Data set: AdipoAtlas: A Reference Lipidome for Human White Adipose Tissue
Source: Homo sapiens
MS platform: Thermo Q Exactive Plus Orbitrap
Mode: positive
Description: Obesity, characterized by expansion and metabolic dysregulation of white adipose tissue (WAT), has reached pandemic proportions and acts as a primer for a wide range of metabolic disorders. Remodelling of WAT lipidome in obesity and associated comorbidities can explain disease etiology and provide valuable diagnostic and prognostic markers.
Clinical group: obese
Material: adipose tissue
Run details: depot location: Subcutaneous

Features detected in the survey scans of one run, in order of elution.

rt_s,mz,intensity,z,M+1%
643,362.210,5.2e5,2,34
644,672.911,4.9e5,-,-
645,200.997,2.5e6,-,-
646,672.409,8.4e5,1,26
646,218.139,1.0e6,-,-
646,210.059,8.4e5,-,-
646,716.435,7.9e5,2,65
646,483.635,6.4e5,-,-
646,183.062,4.6e5,-,-
648,211.013,1.0e6,-,-
648,223.097,2.9e5,-,-
648,218.139,1.3e6,1,12
648,221.158,5.1e5,1,10
649,483.970,4.6e5,-,-
650,233.915,7.8e5,-,-
650,613.360,3.5e5,-,-
650,478.975,1.9e5,-,-
653,165.051,2.3e6,-,-
653,158.154,5.5e5,-,-
654,682.430,2.0e5,-,-
655,158.973,7.4e5,-,-
656,498.645,4.8e5,-,-
656,258.170,3.3e5,-,-
657,200.997,2.5e6,-,-
658,165.051,2.7e6,-,-
658,315.964,2.7e5,-,-
659,498.311,6.2e5,-,-
659,175.985,1.1e6,-,-
660,210.059,8.1e5,-,-
661,694.422,5.6e5,2,67
661,256.965,2.6e5,-,-
663,469.294,2.2e5,-,-
663,342.213,4.2e5,2,37
663,159.031,3.4e5,-,-
664,217.130,2.1e5,-,-
667,229.155,9.8e5,1,13
668,738.950,3.7e5,-,-
668,160.023,2.4e5,-,-
668,384.223,4.5e5,2,38
669,228.069,3.9e5,-,-
669,498.979,2.1e5,-,-
670,525.307,2.2e5,2,62
670,202.995,2.8e5,-,-
671,274.975,2.3e5,-,-
671,158.973,7.6e5,-,-
671,468.960,2.8e5,-,-
673,738.448,4.3e5,-,-
674,162.969,3.7e5,-,-
674,198.989,3.1e5,-,-
675,204.123,1.8e6,-,-
675,165.051,2.6e6,1,14
675,200.997,2.3e6,-,-
675,493.651,2.2e5,3,71
676,297.991,4.1e5,1,12
676,218.975,2.1e5,-,-
678,200.997,2.4e6,-,-
678,207.142,9.0e5,1,10
678,194.118,2.4e6,1,12
680,613.861,2.5e5,2,37
681,635.373,2.5e5,2,52
681,200.023,2.3e5,-,-
681,211.013,1.1e6,-,-
684,547.320,2.3e5,2,60
684,716.435,4.3e5,-,-
686,364.225,4.5e5,2,31
687,214.095,4.5e5,-,-
687,238.943,2.6e5,-,-
688,527.661,3.4e5,3,106
688,483.635,3.6e5,-,-
688,760.462,2.9e5,2,78
689,513.321,4.2e5,-,-
689,716.937,2.9e5,-,-
690,406.236,4.4e5,2,34
690,483.970,2.5e5,-,-
691,165.051,2.6e6,-,-
692,512.986,5.5e5,-,-
692,513.655,2.0e5,-,-
694,166.052,3.0e5,-,-
694,415.241,2.7e5,2,34
694,569.333,2.0e5,2,55
698,214.096,3.9e5,-,-
700,210.059,8.8e5,-,-
701,158.154,6.6e5,-,-
701,508.326,2.1e5,3,88
702,233.915,4.9e5,-,-
702,223.097,3.7e5,-,-
704,212.074,1.6e6,-,-
705,183.062,5.1e5,-,-
708,175.985,1.8e6,-,-
708,259.148,1.9e5,-,-
709,211.013,2.1e6,1,4
709,176.093,4.1e5,-,-
709,193.002,2.1e5,-,-
709,167.093,2.1e5,-,-
709,165.051,1.9e6,-,-
709,183.062,1.5e6,1,16
709,171.149,6.1e5,-,-
709,184.003,3.0e5,-,-
709,235.012,2.9e5,-,-
710,210.028,2.7e5,-,-
